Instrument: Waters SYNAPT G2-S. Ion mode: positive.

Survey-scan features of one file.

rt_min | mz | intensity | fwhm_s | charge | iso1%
17.14 | 297.2166 | 8.6e2 | 107 | - | -
17.14 | 759.5762 | 8.4e2 | 71 | - | -
17.14 | 644.4926 | 7.6e2 | 132 | - | -
17.14 | 327.9652 | 7.6e2 | 90 | - | -
17.14 | 372.0648 | 6.1e2 | 32 | - | -
17.14 | 615.1760 | 6.1e2 | 95 | - | -
17.14 | 235.1824 | 4.5e2 | 78 | - | -
17.14 | 418.0351 | 4.2e2 | 29 | - | -
17.14 | 167.1181 | 3.9e2 | 78 | - | -
17.14 | 521.1357 | 3.8e2 | 46 | - | -
17.20 | 815.6332 | 1.4e3 | 90 | - | -
17.20 | 608.3848 | 1.2e3 | 196 | - | -
17.20 | 600.4665 | 8.6e2 | 287 | - | -
17.20 | 432.2788 | 8.5e2 | 201 | - | -
17.20 | 241.2720 | 7.8e2 | 66 | - | -
17.20 | 226.1436 | 7.8e2 | 259 | - | -
17.20 | 363.3089 | 7.5e2 | 282 | - | -
17.20 | 328.2094 | 7.4e2 | 83 | - | -
17.20 | 311.2969 | 6.7e2 | 32 | - | -
17.20 | 265.0199 | 6.2e2 | 164 | - | -
17.20 | 279.2044 | 4.9e2 | 54 | - | -
17.20 | 496.4191 | 4.8e2 | 37 | - | -
17.20 | 732.5499 | 4.7e2 | 74 | - | -
17.20 | 327.3839 | 4.6e2 | 29 | - | -
17.20 | 842.6770 | 4.5e2 | 25 | - | -
17.28 | 327.2000 | 1.8e3 | 254 | - | -
17.28 | 750.5170 | 1.3e3 | 95 | - | -
17.28 | 829.6789 | 8.3e2 | 62 | - | -
17.28 | 818.6612 | 7.9e2 | 44 | - | -
17.28 | 801.6259 | 7.5e2 | 32 | - | -
17.28 | 665.4669 | 6.7e2 | 46 | - | -
17.28 | 369.3483 | 6.6e2 | 37 | - | -
17.28 | 792.6658 | 6.6e2 | 123 | - | -
17.28 | 225.1964 | 6.5e2 | 95 | - | -
17.28 | 154.1229 | 6.2e2 | 53 | - | -
17.28 | 797.7376 | 5.5e2 | 32 | - | -
17.28 | 347.3129 | 4.5e2 | 29 | - | -
17.28 | 328.9615 | 4.4e2 | 25 | - | -
17.34 | 815.6501 | 1.3e3 | 69 | - | -
17.34 | 723.5144 | 1.1e3 | 15 | - | -
17.34 | 520.3303 | 7.9e2 | 69 | - | -
17.34 | 459.2774 | 7.8e2 | 176 | - | -
17.34 | 710.2125 | 7.7e2 | 24 | - | -
17.34 | 759.5645 | 6.1e2 | 54 | - | -
17.34 | 325.2090 | 5.7e2 | 54 | - | -
17.34 | 382.2528 | 5.6e2 | 58 | - | -
17.40 | 838.2305 | 1.1e3 | 86 | - | -
17.40 | 835.5881 | 7.2e2 | 123 | - | -
17.40 | 193.1443 | 6.7e2 | 66 | - | -
17.40 | 261.1955 | 6.7e2 | 238 | - | -
17.40 | 365.2776 | 5.6e2 | 103 | - | -
17.40 | 207.1490 | 5.0e2 | 225 | - | -
17.40 | 837.5931 | 4.6e2 | 24 | - | -
17.48 | 536.1627 | 6.1e3 | 345 | - | -
17.48 | 206.1175 | 1.1e3 | 247 | - | -
17.48 | 831.6641 | 1.0e3 | 61 | - | -
17.48 | 380.2934 | 8.2e2 | 250 | - | -
17.48 | 803.6410 | 7.6e2 | 198 | - | -
17.48 | 181.1334 | 6.8e2 | 243 | - | -
17.48 | 195.1134 | 6.8e2 | 53 | - | -
17.48 | 308.2158 | 6.6e2 | 79 | - | -
17.48 | 821.7306 | 5.1e2 | 49 | - | -
17.48 | 790.5795 | 4.9e2 | 25 | - | -
17.48 | 306.2161 | 4.4e2 | 37 | - | -
17.48 | 761.5951 | 4.1e2 | 44 | - | -
17.48 | 340.3942 | 4.0e2 | 53 | - | -
17.54 | 294.2058 | 1.6e3 | 259 | - | -
17.54 | 515.5414 | 1.5e3 | 37 | 1 | 26
17.54 | 614.1692 | 1.4e3 | 54 | - | -
17.54 | 177.1122 | 1.4e3 | 225 | - | -
17.54 | 845.6835 | 1.1e3 | 50 | - | -
17.54 | 764.2104 | 1.1e3 | 128 | - | -
17.54 | 311.2034 | 1.1e3 | 233 | - | -
17.54 | 407.3348 | 8.7e2 | 108 | - | -
17.54 | 752.2440 | 7.8e2 | 32 | - | -
17.54 | 490.0524 | 7.0e2 | 139 | - | -
17.54 | 441.3191 | 6.8e2 | 78 | - | -
17.54 | 828.5124 | 4.7e2 | 49 | - | -
17.62 | 399.2492 | 1.2e3 | 181 | - | -
17.62 | 307.2010 | 1.1e3 | 111 | - | -
17.62 | 787.5950 | 1.0e3 | 66 | - | -
17.62 | 465.3431 | 1.0e3 | 37 | - | -
17.62 | 224.1279 | 8.1e2 | 152 | - | -
17.62 | 290.1739 | 7.9e2 | 130 | - | -
17.62 | 280.1882 | 7.7e2 | 37 | - | -
17.62 | 224.1646 | 7.1e2 | 230 | - | -
17.62 | 710.1937 | 6.5e2 | 46 | 1 | 62
17.62 | 418.0327 | 4.8e2 | 29 | - | -
17.62 | 385.3797 | 4.8e2 | 34 | - | -
17.62 | 305.1858 | 4.7e2 | 74 | - | -
17.62 | 819.6672 | 4.2e2 | 29 | - | -
17.62 | 271.1526 | 4.2e2 | 46 | - | -
17.62 | 413.2649 | 4.1e2 | 32 | - | -
17.68 | 308.1848 | 3.6e3 | 230 | - | -
17.68 | 277.1907 | 9.8e2 | 69 | - | -
17.68 | 186.1854 | 8.3e2 | 177 | - | -
17.68 | 751.5242 | 7.6e2 | 123 | - | -
17.68 | 665.4496 | 7.3e2 | 78 | - | -
17.68 | 520.1358 | 6.3e2 | 226 | - | -
17.68 | 672.5285 | 5.8e2 | 29 | - | -
17.68 | 207.1832 | 5.4e2 | 53 | - | -
17.68 | 284.2951 | 5.3e2 | 24 | - | -
17.68 | 700.5572 | 4.3e2 | 25 | - | -
17.68 | 841.6465 | 3.5e2 | 25 | - | -
17.76 | 237.1961 | 1.6e3 | 135 | - | -
17.76 | 664.4622 | 1.3e3 | 83 | - | -
17.76 | 824.7736 | 9.2e2 | 99 | - | -
17.76 | 846.7068 | 8.4e2 | 58 | - | -
17.76 | 268.2999 | 8.2e2 | 66 | - | -
17.76 | 297.2170 | 8.2e2 | 176 | - | -
17.76 | 696.4324 | 6.6e2 | 37 | - | -
17.76 | 823.7564 | 6.5e2 | 17 | - | -
17.76 | 313.3202 | 6.4e2 | 193 | - | -
17.76 | 837.6074 | 6.1e2 | 37 | - | -
17.76 | 849.7736 | 5.0e2 | 37 | - | -
17.76 | 546.3993 | 4.4e2 | 32 | - | -
17.76 | 524.4736 | 3.3e2 | 37 | - | -
17.82 | 687.1983 | 1.2e4 | 242 | - | -
17.82 | 538.1613 | 2.2e3 | 287 | 1 | 50
17.82 | 693.1765 | 9.0e2 | 214 | - | -
17.82 | 652.4085 | 8.6e2 | 181 | - | -
17.82 | 388.2524 | 7.7e2 | 159 | - | -
17.82 | 357.0103 | 7.6e2 | 57 | - | -
17.82 | 207.1852 | 7.1e2 | 93 | - | -
17.82 | 570.4540 | 5.7e2 | 181 | - | -
17.82 | 389.3958 | 5.0e2 | 107 | - | -
17.82 | 149.0962 | 4.4e2 | 25 | - | -
17.88 | 283.1747 | 1.3e3 | 205 | - | -
17.88 | 158.1538 | 7.2e2 | 217 | - | -
17.88 | 153.0911 | 5.7e2 | 127 | - | -
17.88 | 179.1185 | 5.0e2 | 149 | - | -
17.88 | 202.1796 | 4.6e2 | 53 | - | -
17.88 | 226.2163 | 4.1e2 | 24 | - | -
17.96 | 723.5061 | 1.3e3 | 132 | - | -
17.96 | 138.0915 | 1.0e3 | 177 | - | -
17.96 | 781.1394 | 7.7e2 | 57 | - | -
17.96 | 615.1799 | 7.3e2 | 71 | - | -
17.96 | 239.1514 | 6.7e2 | 61 | - | -
17.96 | 834.7478 | 6.5e2 | 54 | - | -
17.96 | 399.3570 | 6.1e2 | 127 | - | -
17.96 | 496.2679 | 5.3e2 | 41 | - | -
17.96 | 267.2057 | 5.0e2 | 34 | - | -
17.96 | 776.5762 | 4.9e2 | 22 | - | -
17.96 | 401.9834 | 4.5e2 | 44 | - | -
17.96 | 601.5151 | 4.1e2 | 29 | - | -
17.96 | 238.2003 | 3.9e2 | 32 | - | -
18.02 | 210.1846 | 1.4e3 | 110 | - | -
18.02 | 178.1223 | 8.4e2 | 205 | - | -
18.02 | 407.3367 | 7.3e2 | 57 | - | -
18.02 | 327.0768 | 7.1e2 | 201 | - | -
18.02 | 280.1918 | 6.2e2 | 78 | - | -
18.02 | 261.1928 | 6.1e2 | 29 | - | -
18.02 | 794.7123 | 6.0e2 | 29 | - | -
18.02 | 324.2016 | 5.4e2 | 49 | - | -
18.02 | 774.5896 | 4.8e2 | 65 | - | -
18.02 | 288.2899 | 4.6e2 | 46 | - | -
18.02 | 835.5842 | 4.1e2 | 32 | - | -
18.10 | 409.2843 | 7.7e2 | 37 | - | -
18.10 | 355.2173 | 7.1e2 | 66 | - | -
18.10 | 760.5764 | 5.6e2 | 61 | - | -
18.10 | 821.7419 | 4.1e2 | 49 | - | -
18.10 | 527.1577 | 4.1e2 | 29 | - | -
18.16 | 614.1777 | 2.3e3 | 247 | - | -
18.16 | 371.2265 | 1.6e3 | 201 | - | -
18.16 | 845.7054 | 8.9e2 | 22 | - | -
18.16 | 628.4967 | 5.6e2 | 22 | - | -
18.16 | 256.2634 | 5.4e2 | 36 | - | -
18.16 | 252.2062 | 5.2e2 | 20 | - | -
18.16 | 797.7370 | 5.1e2 | 25 | - | -
18.16 | 285.2883 | 4.4e2 | 78 | - | -
18.16 | 746.5554 | 3.8e2 | 25 | - | -
18.16 | 733.5362 | 3.7e2 | 32 | - | -
18.24 | 564.3563 | 9.3e2 | 221 | - | -
18.24 | 328.2085 | 7.9e2 | 66 | - | -
18.24 | 843.6606 | 6.9e2 | 62 | - | -
18.24 | 281.1858 | 6.9e2 | 102 | - | -
18.24 | 268.2970 | 6.4e2 | 74 | - | -
18.24 | 221.1376 | 5.9e2 | 184 | - | -
18.24 | 609.3880 | 5.3e2 | 57 | - | -
18.24 | 271.1507 | 3.5e2 | 37 | - | -
18.24 | 838.2197 | 3.4e2 | 61 | - | -
18.30 | 306.3060 | 1.6e3 | 110 | - | -
18.30 | 752.2209 | 1.4e3 | 32 | - | -
18.30 | 710.2036 | 1.2e3 | 144 | - | -
18.30 | 309.1879 | 8.8e2 | 221 | - | -
18.30 | 182.1728 | 7.4e2 | 279 | - | -
18.30 | 292.1897 | 6.2e2 | 144 | - | -
18.30 | 325.3280 | 6.0e2 | 214 | - | -
18.30 | 603.5350 | 5.3e2 | 20 | - | -
18.30 | 759.5579 | 5.2e2 | 34 | - | -
18.30 | 768.7025 | 4.8e2 | 24 | - | -
18.30 | 149.0601 | 4.7e2 | 54 | - | -
18.30 | 120.1019 | 4.1e2 | 66 | - | -
18.30 | 716.5494 | 3.9e2 | 32 | - | -
18.36 | 837.2404 | 1.9e3 | 81 | - | -
18.36 | 505.1079 | 8.8e2 | 132 | - | -
18.36 | 556.4395 | 8.5e2 | 209 | - | -
18.36 | 103.0756 | 7.3e2 | 245 | - | -
18.36 | 432.0842 | 6.3e2 | 69 | - | -
18.36 | 264.1936 | 5.6e2 | 32 | - | -
